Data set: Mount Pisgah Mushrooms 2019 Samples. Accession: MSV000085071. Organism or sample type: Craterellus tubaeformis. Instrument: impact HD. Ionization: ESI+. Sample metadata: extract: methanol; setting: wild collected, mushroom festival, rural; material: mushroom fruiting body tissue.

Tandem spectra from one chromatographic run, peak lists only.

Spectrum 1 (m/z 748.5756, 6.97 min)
236.134 12
456.364 4
474.322 4
474.375 28
475.379 9
492.329 13
493.332 5
525.354 4
623.333 4
730.565 100
731.568 54
732.575 24
733.581 7
748.573 9

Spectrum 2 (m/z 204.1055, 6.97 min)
69.036 6
70.031 4
88.012 5
98.069 44
101.068 3
102.027 10
102.065 3
116.044 4
136.002 3
144.062 3
156.152 7
158.096 100
159.069 3
159.101 5

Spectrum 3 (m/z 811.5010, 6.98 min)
184.053 40
599.391 62
639.429 25
645.457 17
685.483 18
686.462 38
709.508 18
726.492 42
727.510 60
728.515 18
807.619 72
808.624 100
809.618 33
811.503 73

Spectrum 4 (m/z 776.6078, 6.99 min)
144.079 1
236.134 7
478.349 3
479.353 1
480.365 4
496.361 23
497.364 7
498.375 17
499.380 5
758.596 100
759.600 55
760.603 14
761.607 3
773.579 1

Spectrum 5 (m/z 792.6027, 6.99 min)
236.134 32
498.376 70
499.380 21
512.356 31
664.480 40
665.483 17
703.514 27
758.596 68
759.600 37
774.591 100
775.595 59
776.599 18
790.585 18
792.601 31

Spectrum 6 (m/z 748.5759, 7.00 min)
236.134 11
456.362 4
472.360 2
474.319 4
474.375 28
475.379 8
490.370 2
492.329 12
493.331 3
730.564 100
731.568 52
732.574 17
733.578 5
748.574 7

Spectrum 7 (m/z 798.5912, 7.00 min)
184.054 5
415.273 3
474.375 3
695.524 16
696.526 7
711.520 100
712.523 50
713.526 13
739.514 10
740.518 5
748.574 7
777.604 4
795.613 3
798.589 62

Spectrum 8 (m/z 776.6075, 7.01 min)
144.079 1
236.134 7
478.349 4
480.365 4
481.369 1
496.361 23
497.364 7
498.376 18
499.380 5
758.597 100
759.600 54
760.604 14
761.607 2
773.578 1

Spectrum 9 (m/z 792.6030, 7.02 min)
236.134 29
498.376 61
499.380 19
512.355 32
664.480 71
665.484 31
703.514 19
711.519 29
758.596 69
759.599 34
774.591 100
775.596 54
790.584 16
792.601 43

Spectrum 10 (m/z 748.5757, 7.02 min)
236.134 12
456.364 4
472.359 2
474.319 4
474.375 28
475.378 8
490.372 2
492.329 12
493.333 4
730.564 100
731.568 56
732.573 19
733.580 5
748.576 8

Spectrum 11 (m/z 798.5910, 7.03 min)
184.054 4
415.278 3
474.375 3
695.525 17
696.528 8
711.519 100
712.523 44
713.525 11
739.515 9
740.518 5
748.574 4
749.579 3
795.609 2
798.590 60

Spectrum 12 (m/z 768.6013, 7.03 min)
236.134 22
474.375 42
475.378 12
498.376 15
510.341 10
528.353 8
628.480 13
683.488 12
748.576 18
749.578 9
750.590 17
751.594 10
766.586 100
768.599 35

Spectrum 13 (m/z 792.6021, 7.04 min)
236.133 43
402.242 19
498.376 68
499.379 21
512.355 36
664.479 95
665.484 42
703.514 17
711.518 48
758.596 71
759.600 36
774.591 100
775.595 58
792.601 49

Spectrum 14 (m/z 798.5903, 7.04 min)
184.055 4
415.275 3
474.375 2
613.485 3
695.524 16
696.526 8
711.519 100
712.523 48
713.525 13
714.532 2
739.515 8
740.518 5
748.574 5
798.589 58

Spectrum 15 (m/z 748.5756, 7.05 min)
236.134 12
456.363 4
460.358 4
472.360 4
474.375 28
475.378 8
490.373 4
492.331 11
493.334 4
730.564 100
731.567 49
732.573 20
733.580 7
748.573 13

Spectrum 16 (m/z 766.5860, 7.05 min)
236.134 14
474.374 38
475.379 9
498.375 7
510.341 6
528.351 9
628.478 10
661.504 7
748.576 17
749.578 8
750.589 15
751.595 7
763.629 10
766.587 100

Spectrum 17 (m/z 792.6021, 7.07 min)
236.134 36
402.242 18
498.377 70
499.379 21
512.354 33
664.481 93
665.484 40
711.519 43
758.597 66
759.599 32
774.591 100
775.595 52
776.598 16
792.600 51

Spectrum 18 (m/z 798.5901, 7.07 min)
184.054 5
415.274 4
613.483 3
695.525 16
696.529 8
711.520 100
712.522 47
713.525 11
714.531 3
737.619 3
739.515 9
740.517 5
748.578 4
798.589 63

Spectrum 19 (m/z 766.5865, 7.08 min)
236.134 14
456.364 4
474.375 37
475.380 8
498.374 6
510.339 5
528.351 8
628.480 8
661.504 7
748.575 18
749.583 8
750.588 13
763.628 10
766.585 100

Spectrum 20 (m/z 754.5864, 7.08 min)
184.054 19
236.134 15
442.348 7
460.359 34
461.362 8
671.523 14
720.578 27
721.582 15
736.575 34
737.578 16
750.553 11
751.555 100
752.560 31
754.586 7

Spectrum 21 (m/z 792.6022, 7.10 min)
236.134 31
480.363 13
498.376 70
499.380 19
512.357 24
664.480 100
665.484 45
711.519 21
758.596 70
759.600 37
774.592 97
775.595 54
776.600 18
792.601 60

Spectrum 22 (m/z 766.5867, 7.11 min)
236.134 13
456.365 5
474.376 34
475.379 9
510.340 6
528.351 9
628.479 8
661.506 7
748.574 20
749.580 10
750.589 9
751.592 4
763.631 10
766.586 100

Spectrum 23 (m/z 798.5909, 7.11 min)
184.054 11
236.133 6
474.375 7
666.487 8
695.526 18
696.530 7
711.519 100
712.523 45
713.523 11
739.512 10
748.578 11
777.603 7
795.620 7
798.591 64

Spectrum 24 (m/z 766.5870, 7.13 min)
236.134 14
456.363 6
474.376 39
475.378 10
510.340 6
528.349 8
628.479 8
661.503 8
748.575 20
749.581 11
750.591 12
751.593 5
763.632 13
766.586 100

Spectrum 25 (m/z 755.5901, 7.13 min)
184.054 33
236.134 42
442.349 15
460.359 94
461.362 24
512.356 22
718.565 13
720.578 78
721.583 31
736.574 100
737.578 41
738.582 12
752.559 42
753.564 12

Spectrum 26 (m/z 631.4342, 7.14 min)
107.057 1
299.186 2
333.231 2
334.239 1
355.215 3
356.217 1
611.458 1
628.463 2
629.465 2
631.433 100

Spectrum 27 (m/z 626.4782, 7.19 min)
147.095 5
171.098 6
177.110 6
327.217 8
333.233 8
474.376 7
540.005 6
541.012 8
609.448 10
623.030 100
623.460 9
624.031 24
624.450 8
626.484 6

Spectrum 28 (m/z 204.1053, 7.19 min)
69.040 6
88.008 5
98.069 41
99.073 5
102.027 11
116.045 6
116.080 4
149.086 3
156.153 10
158.096 100
159.068 3
159.101 7
177.054 3
188.022 6

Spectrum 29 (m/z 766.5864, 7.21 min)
236.134 12
456.366 8
474.376 39
475.377 10
510.340 6
528.351 8
661.504 5
748.576 22
749.580 11
750.591 24
751.598 9
763.629 20
764.632 7
766.586 100

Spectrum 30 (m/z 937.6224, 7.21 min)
331.179 8
332.182 2
333.192 2
629.415 3
630.416 1
645.414 5
646.420 2
647.427 2
661.408 5
662.411 2
663.420 1
934.596 1
935.609 1
937.621 100

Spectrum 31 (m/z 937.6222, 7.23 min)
331.178 10
332.181 2
333.194 2
629.420 4
630.419 1
645.414 7
646.416 3
647.424 2
661.409 6
662.413 2
663.420 1
934.588 1
935.606 2
937.622 100

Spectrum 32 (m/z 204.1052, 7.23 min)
88.010 11
90.028 7
98.069 71
99.073 6
102.028 13
116.044 6
148.063 5
156.153 6
157.159 3
158.095 100
159.100 3
163.009 6
163.076 5
188.022 5

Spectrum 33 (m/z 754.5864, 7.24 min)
184.054 100
236.133 41
460.358 90
461.365 21
512.357 19
626.462 34
671.525 66
720.579 74
721.585 32
736.575 98
737.575 50
751.591 24
752.594 55
754.585 44

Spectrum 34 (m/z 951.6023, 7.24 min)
329.161 3
331.178 3
365.189 3
537.272 3
643.404 5
644.414 3
645.408 7
646.420 4
817.521 4
947.578 9
948.567 10
949.583 13
949.693 4
951.601 100

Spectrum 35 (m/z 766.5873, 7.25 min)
236.135 14
456.365 7
474.376 41
475.381 14
510.341 5
528.353 7
661.504 6
748.575 20
749.576 13
750.589 24
751.595 10
763.628 19
764.632 6
766.586 100

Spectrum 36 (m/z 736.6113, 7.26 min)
236.134 17
456.364 6
460.359 15
461.363 5
474.376 39
475.379 13
480.366 5
496.361 5
498.376 15
499.380 5
720.580 47
721.583 20
722.586 4
736.611 100

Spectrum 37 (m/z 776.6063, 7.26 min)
236.134 12
478.348 3
480.364 5
496.360 15
497.364 5
498.376 31
499.381 9
512.355 15
513.359 4
758.596 100
759.599 54
760.602 15
774.591 75
776.599 11

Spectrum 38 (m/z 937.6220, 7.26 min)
244.139 2
331.179 10
599.507 5
600.504 2
629.419 3
630.418 2
645.410 7
646.417 3
661.409 6
662.412 2
933.596 2
934.597 5
935.603 6
937.622 100

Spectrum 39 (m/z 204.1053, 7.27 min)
69.038 9
70.033 6
88.010 4
98.068 58
102.027 15
116.045 11
118.042 4
122.046 4
156.154 6
158.096 100
159.066 6
159.098 7
188.022 6
188.062 4

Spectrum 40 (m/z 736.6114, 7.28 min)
236.134 21
456.365 6
460.359 20
461.362 5
474.375 40
475.378 12
480.366 4
496.361 7
498.377 15
499.380 5
720.580 63
721.583 26
722.586 6
736.611 100

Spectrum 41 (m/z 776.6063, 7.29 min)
236.134 12
355.061 5
480.365 7
496.360 14
497.363 4
498.376 32
499.379 9
512.356 19
513.358 6
758.596 89
759.600 48
760.602 12
774.591 100
776.599 15

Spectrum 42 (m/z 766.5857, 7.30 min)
236.135 13
456.365 7
474.376 34
475.379 11
528.350 8
661.502 6
748.578 20
749.582 13
750.591 22
751.596 9
763.496 5
763.633 13
764.565 22
766.586 100

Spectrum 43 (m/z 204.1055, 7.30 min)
69.038 8
70.033 5
79.022 3
86.066 3
88.012 9
98.068 38
102.026 12
123.054 4
158.096 100
159.103 5
161.096 3
163.016 6
188.025 3
189.119 3

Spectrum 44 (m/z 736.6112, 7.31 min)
236.134 21
456.365 6
460.360 22
461.362 6
474.375 41
475.379 11
480.363 4
496.361 8
498.375 15
499.379 4
720.580 72
721.582 31
722.587 6
736.611 100

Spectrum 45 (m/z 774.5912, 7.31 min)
236.134 9
355.060 2
480.364 5
494.342 2
496.360 10
497.365 2
498.376 26
499.379 7
512.355 19
513.358 6
758.596 65
759.599 30
760.605 6
774.591 100

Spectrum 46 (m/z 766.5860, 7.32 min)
236.134 7
456.365 5
474.376 28
475.378 8
510.339 4
528.352 4
748.576 13
749.578 7
750.589 17
751.593 8
763.501 18
763.629 9
764.567 100
766.584 73

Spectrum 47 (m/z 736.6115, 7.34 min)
236.134 21
456.364 6
460.359 22
461.363 6
474.375 41
475.379 12
480.366 5
496.360 9
498.377 17
499.378 5
720.579 76
721.583 32
722.588 6
736.610 100

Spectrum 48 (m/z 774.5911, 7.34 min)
144.079 2
184.054 2
236.134 9
480.365 4
494.344 4
496.360 6
498.375 23
499.379 7
512.356 20
513.360 7
758.596 43
759.600 19
760.601 4
774.590 100

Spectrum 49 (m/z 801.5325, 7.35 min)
184.054 100
185.058 8
474.376 8
695.523 6
710.510 16
711.517 49
712.521 22
713.522 8
739.521 4
766.590 7
767.589 8
798.592 35
799.600 18
801.531 27

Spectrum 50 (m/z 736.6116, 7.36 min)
236.134 20
456.364 6
460.360 24
461.363 7
474.375 41
475.379 12
496.361 8
498.376 15
499.379 5
637.481 5
720.579 75
721.583 32
722.586 5
736.611 100

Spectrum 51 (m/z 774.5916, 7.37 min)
144.079 2
236.135 7
480.364 4
481.370 1
494.345 3
496.360 4
498.376 19
499.379 6
512.356 19
513.360 5
758.596 30
759.601 14
760.600 3
774.591 100

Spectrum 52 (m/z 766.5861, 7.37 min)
236.134 17
456.363 7
474.376 43
475.379 12
510.343 7
528.350 7
748.576 25
749.585 12
750.591 36
751.592 15
763.631 20
764.570 10
764.629 8
766.585 100

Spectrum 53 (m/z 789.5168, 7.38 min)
184.054 5
337.265 13
498.372 7
509.273 8
535.284 13
613.480 5
617.512 10
701.498 21
702.501 12
703.508 6
774.596 10
786.591 10
787.597 9
789.516 100

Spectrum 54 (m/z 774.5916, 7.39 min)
144.079 2
236.134 9
480.364 4
494.345 3
496.359 3
498.376 20
499.379 7
512.356 20
513.358 6
514.361 1
758.595 21
759.600 10
760.603 2
774.591 100

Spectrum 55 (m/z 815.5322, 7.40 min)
337.264 2
338.265 2
339.270 1
491.293 1
507.290 1
535.287 17
536.289 6
537.292 1
601.514 1
639.498 4
640.501 2
681.508 1
815.532 100

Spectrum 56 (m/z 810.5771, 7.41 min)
263.223 9
337.264 100
338.268 26
339.279 6
507.288 4
535.285 43
536.291 6
599.503 20
600.507 9
617.517 12
618.518 4
639.496 10
807.620 5
808.635 9

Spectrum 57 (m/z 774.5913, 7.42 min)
144.079 2
236.134 8
480.365 4
494.345 3
496.359 3
498.376 21
499.379 6
500.381 1
512.356 18
513.359 5
758.596 17
759.600 8
760.602 2
774.591 100

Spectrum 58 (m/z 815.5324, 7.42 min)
263.224 1
337.264 2
338.268 2
339.270 1
359.247 1
491.296 1
507.294 2
535.286 19
536.289 6
537.292 1
639.497 4
640.497 2
681.510 1
815.532 100

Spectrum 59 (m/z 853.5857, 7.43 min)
245.213 5
261.207 6
263.223 11
335.250 6
337.264 100
338.267 20
339.277 12
513.300 4
599.503 24
600.508 10
617.514 21
618.520 9
849.741 6
850.745 4

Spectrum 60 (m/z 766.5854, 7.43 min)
236.134 24
474.376 64
475.378 17
528.354 9
734.595 17
735.599 9
746.594 9
748.577 20
749.579 12
750.590 45
751.593 21
763.629 31
764.632 10
766.586 100
